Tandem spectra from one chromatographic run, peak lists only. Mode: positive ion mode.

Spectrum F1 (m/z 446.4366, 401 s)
132.9882   58
275.1997   42
309.1496   45
427.2575   49
435.3154   46
439.7897   46
440.2280   50
443.1762   43
444.2156   46
444.3383   100

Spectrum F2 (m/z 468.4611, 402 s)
175.0845   61
188.0979   64
314.9986   59
361.2601   80
385.1825   72
390.1934   61
397.1378   61
465.3375   70
465.3718   100
466.3135   74

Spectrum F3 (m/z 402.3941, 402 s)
139.9872   90
216.8549   79
220.2112   67
283.2626   81
300.8479   67
318.1956   96
332.9363   79
383.2362   83
399.3127   100
400.3012   71

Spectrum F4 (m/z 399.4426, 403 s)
89.0636   76
202.1034   64
271.1478   100
365.2496   71
366.2314   76
366.3037   63
379.3198   60
381.3571   67
383.1816   61
397.2606   63

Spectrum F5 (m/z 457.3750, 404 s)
142.9384   77
190.1172   80
195.1184   74
214.9487   74
306.1689   76
354.2935   77
355.3017   74
371.1638   85
397.1694   74
441.3266   100

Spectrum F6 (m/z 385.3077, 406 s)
151.1682   91
189.0543   92
263.0025   66
297.3311   81
321.0095   87
324.3228   100
342.2141   75
357.2436   70
368.3823   68
383.1819   70

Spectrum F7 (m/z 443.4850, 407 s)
190.1175   61
233.2221   66
237.2474   70
259.1768   69
311.3194   61
386.9188   64
419.1451   58
441.2436   100
441.7830   82
441.9419   73

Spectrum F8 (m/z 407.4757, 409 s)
133.0820   99
142.9386   34
153.1073   43
177.1072   75
213.2109   43
239.1503   100
257.2410   61
301.2765   49
335.1916   34
407.4708   35

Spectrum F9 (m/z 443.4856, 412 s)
130.9764   90
188.1031   78
218.8989   70
269.1723   78
281.2731   70
284.9996   87
361.1764   77
383.1825   100
405.2596   77
421.2323   70

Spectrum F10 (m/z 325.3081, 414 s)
100.9929   72
107.9642   75
175.1450   60
180.1173   71
204.2134   92
210.8664   78
226.8150   100
253.2491   82
285.2791   74
308.6912   69

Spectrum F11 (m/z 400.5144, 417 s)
129.0164   31
217.0400   30
219.9043   26
235.1157   23
247.7257   21
260.0100   21
301.1966   22
311.2948   100
312.2924   34
380.8755   21

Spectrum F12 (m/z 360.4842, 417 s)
102.9097   68
134.9963   66
221.9034   68
268.2970   90
268.3213   80
289.9018   86
294.0976   72
323.3023   78
358.3162   100
358.3727   68

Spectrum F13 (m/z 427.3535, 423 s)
201.0162   59
205.9178   56
311.2907   100
347.2546   54
355.9328   50
379.8477   68
385.1793   60
387.2524   54
408.2506   64
425.2002   53

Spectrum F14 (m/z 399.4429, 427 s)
142.0814   85
199.1420   85
296.3412   96
297.2908   85
311.2041   90
311.2895   94
352.7309   100
357.1582   90
397.1747   90
397.2897   100

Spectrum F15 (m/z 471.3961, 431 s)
142.9437   85
177.1132   100
195.1101   87
197.1723   83
207.0097   93
242.0865   85
376.9172   85
390.9564   94
417.9601   98
468.4246   81

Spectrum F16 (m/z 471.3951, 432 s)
95.0830   81
113.0469   76
142.9332   93
175.0477   78
249.1056   74
270.9843   87
280.9900   81
319.9052   89
432.3315   78
442.9878   100

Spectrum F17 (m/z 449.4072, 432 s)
337.9875   12
368.7108   13
369.2268   11
369.2948   100
369.3304   32
370.1642   12
370.2976   39
370.9915   17
371.3079   17
410.6698   12

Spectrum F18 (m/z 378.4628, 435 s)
83.9158   63
117.0807   75
160.0407   100
189.0786   74
281.1696   70
313.2215   77
322.0793   91
335.9415   75
367.3093   68
376.3218   74

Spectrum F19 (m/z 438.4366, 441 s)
107.9602   88
134.0229   84
163.1065   78
200.0945   69
279.2584   67
303.2446   64
331.3120   66
353.2846   90
369.2422   100
436.2128   64

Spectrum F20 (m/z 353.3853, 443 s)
111.0564   70
158.9427   78
265.8790   76
290.2338   58
295.2759   66
311.2767   64
313.1743   100
314.1762   64
314.2875   71
315.1115   58

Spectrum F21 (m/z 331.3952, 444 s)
201.1823   22
239.2377   86
240.2447   37
242.8795   29
247.8853   30
248.1297   35
265.9568   27
271.0562   30
289.1534   22
313.2708   100

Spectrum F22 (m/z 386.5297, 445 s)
91.0519   31
184.1885   23
196.2065   24
272.1612   26
281.2399   22
309.0269   24
343.1354   24
350.3672   22
368.3898   100
369.3976   36

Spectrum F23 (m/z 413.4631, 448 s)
235.2895   70
283.6879   63
343.1870   47
372.2417   68
376.8357   51
386.8946   53
395.1969   51
406.8959   51
411.3280   100
411.3673   79

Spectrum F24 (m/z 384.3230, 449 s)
211.2395   24
272.0695   32
273.0682   32
303.0366   27
317.1672   27
317.3444   27
351.8969   27
363.2749   30
368.3919   100
382.0763   26

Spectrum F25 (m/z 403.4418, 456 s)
89.0823   15
107.9621   13
133.0822   10
171.1341   100
171.1755   15
171.1937   14
172.1395   21
242.1605   10
401.3198   9
401.3915   10

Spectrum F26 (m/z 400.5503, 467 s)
97.0979   49
98.0985   45
252.8757   43
290.0847   44
313.2987   35
352.3823   41
382.4086   100
383.3954   30
385.0223   25
398.7214   24

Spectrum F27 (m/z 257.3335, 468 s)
103.0713   98
121.8743   78
129.0616   92
185.0322   68
187.1739   90
196.0841   100
199.0880   88
203.0636   76
219.2055   82
225.1700   92

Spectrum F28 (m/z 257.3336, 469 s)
101.0612   49
103.0694   100
121.1003   50
125.0939   47
133.9309   40
140.1122   53
153.1270   36
159.0634   36
171.0900   28
193.1751   47

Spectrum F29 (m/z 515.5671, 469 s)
157.0397   65
175.0979   65
224.9285   73
247.1751   77
301.2074   68
416.0183   87
478.3259   72
513.2986   78
513.4942   100
513.9858   77

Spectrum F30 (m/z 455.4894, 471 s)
133.0940   63
140.9780   71
146.0961   85
178.1205   83
218.9790   64
285.2323   100
373.3259   68
413.2632   66
453.2152   58
453.2830   81

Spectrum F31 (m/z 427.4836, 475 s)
220.9357   84
226.9475   100
263.2742   64
274.2406   66
324.3306   70
380.8530   64
384.1999   67
397.2259   67
413.3565   63
425.3258   61

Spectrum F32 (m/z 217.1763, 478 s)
132.1340   75
165.1359   44
169.9210   64
215.0777   100

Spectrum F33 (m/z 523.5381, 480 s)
270.3071   76
279.8209   88
315.2994   88
324.2408   88
341.2332   86
366.6510   82
381.3064   73
455.2762   100
508.3849   82
521.3427   73

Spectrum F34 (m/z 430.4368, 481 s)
218.1464   51
226.9549   65
307.7136   50
309.2863   54
311.2807   50
381.4158   50
387.2828   100
427.3361   73
427.3649   54
428.3294   83

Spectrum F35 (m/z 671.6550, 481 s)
311.2952   100
491.8806   55
506.5603   51
516.4697   48
557.7485   47
648.2086   58
663.2241   56
665.5372   58
668.3223   62
669.4683   73

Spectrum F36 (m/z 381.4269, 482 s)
112.9878   36
237.1401   38
252.8412   47
310.9017   46
316.2079   49
317.6815   55
338.3377   100
378.3482   40
378.7818   62
379.1653   53

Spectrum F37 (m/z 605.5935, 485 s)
200.9454   62
242.9138   59
248.1205   73
249.2533   71
298.1724   66
373.9909   62
402.7207   63
602.9274   82
603.3488   64
603.4099   100

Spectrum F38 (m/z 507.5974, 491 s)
133.0831   96
153.1562   47
177.1096   100
178.1227   57
225.9856   71
282.3054   47
283.1725   51
375.9168   52
419.3622   48
473.2900   56

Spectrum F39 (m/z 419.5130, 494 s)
133.0803   69
167.1774   77
195.1194   69
214.0108   100
242.0033   77
304.9626   79
306.9569   65
314.3144   67
417.0662   83
417.2572   69

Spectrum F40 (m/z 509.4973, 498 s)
257.2899   86
269.9795   67
336.8178   65
353.3054   65
388.2697   89
417.8866   95
463.9991   83
479.9846   100
504.8504   73
507.6664   78

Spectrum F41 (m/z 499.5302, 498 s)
226.7911   45
226.9468   100
228.9522   50
258.9298   50
262.0256   47
280.8998   46
419.3757   71
479.9676   61
480.2855   47
497.3407   40

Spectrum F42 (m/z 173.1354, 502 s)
85.0023   76
125.1339   100
148.9770   63
160.9814   69

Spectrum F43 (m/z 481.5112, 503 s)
218.0554   94
242.7746   82
249.1939   96
300.0413   100
367.8750   73
418.3878   82
450.2083   84
464.4586   100
477.3342   80
479.3121   80

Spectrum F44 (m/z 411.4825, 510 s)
173.0764   75
214.0252   62
229.0836   75
298.7020   95
314.2437   100
324.3411   62
361.7524   67
371.1721   60
391.3700   58
409.3206   80

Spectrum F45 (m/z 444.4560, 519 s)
129.9855   98
226.9470   72
231.2053   85
242.9240   70
306.8970   60
400.2366   78
401.7946   77
441.3098   82
441.7697   68
442.3102   100

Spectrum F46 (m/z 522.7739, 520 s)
135.0063   75
270.0064   75
270.3171   89
271.3191   100
296.3385   69
298.3492   76
317.9054   77
454.9115   66
466.7991   79
477.9304   66

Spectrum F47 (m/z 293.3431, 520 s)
112.1056   26
124.1100   32
142.1210   42
159.0560   28
160.1305   75
162.1374   26
163.0915   24
226.9509   100
260.0042   23
265.9608   35

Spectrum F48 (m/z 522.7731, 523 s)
127.9074   58
216.9255   50
270.3128   100
284.3298   62
298.3491   74
300.3697   45
320.1700   44
376.6715   44
483.2138   40
488.3273   45

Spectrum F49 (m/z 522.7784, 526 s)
184.8916   58
238.9545   67
270.3171   100
271.3318   56
298.3492   69
299.3526   62
380.4099   81
456.7333   69
486.2831   64
508.3667   63

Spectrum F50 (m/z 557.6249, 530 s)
226.9447   100
362.9214   75
372.9200   86
402.7657   88
422.8815   80
465.8455   75
496.8587   77
552.2697   79
554.3572   95
555.3555   84

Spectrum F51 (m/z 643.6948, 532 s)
88.0601   63
202.9847   61
273.0821   83
283.2594   71
438.9025   59
440.9517   61
613.4938   81
622.3078   67
640.5881   89
641.5932   100

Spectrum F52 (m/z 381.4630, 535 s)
111.1151   82
174.9397   80
226.9515   64
243.9350   64
269.9565   82
300.2820   64
315.9951   86
331.3442   79
342.1078   71
379.0406   100

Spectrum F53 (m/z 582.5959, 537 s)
121.0981   48
134.9980   100
192.9319   42
416.8549   43
498.8915   48
518.3394   42
556.6357   44
564.8294   45
580.3540   81
580.3981   50

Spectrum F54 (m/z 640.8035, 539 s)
242.9216   42
265.8007   29
283.2648   100
285.2632   38
312.2891   28
609.3533   33
628.0812   33
637.9133   27
638.5842   29
638.5938   28

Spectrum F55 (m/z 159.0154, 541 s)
111.0689   44
118.0689   10
125.1581   32
133.0730   12
143.0668   30
146.0801   100

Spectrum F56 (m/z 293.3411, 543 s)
134.9833   21
142.1187   56
156.9079   23
156.9776   20
158.9638   29
160.1302   100
220.1086   25
226.9553   21
274.1915   32
291.1085   20

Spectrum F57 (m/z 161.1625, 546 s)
86.0531   85
91.9754   74
117.9634   94
118.0563   94
122.0900   87
133.0734   91
145.0793   81
146.0823   80
147.0900   100
148.0911   78

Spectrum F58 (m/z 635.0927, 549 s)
90.9722   20
216.8344   23
226.9474   40
287.1471   25
362.9207   100
363.9235   20
430.9103   22
591.3304   22
623.8704   24
633.4438   24

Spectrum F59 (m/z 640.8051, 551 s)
217.0598   25
226.9507   22
255.2298   36
265.9653   29
283.2596   100
284.2668   26
311.2893   37
467.7479   23
638.6057   70
638.8889   23

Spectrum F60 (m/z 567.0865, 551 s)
158.9550   16
226.9473   48
227.9490   16
249.0392   14
294.9415   16
430.9097   100
498.9005   20
565.2013   22
565.3452   16
565.5619   18

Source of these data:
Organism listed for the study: Homo sapiens
Instrument: maXis
Dataset: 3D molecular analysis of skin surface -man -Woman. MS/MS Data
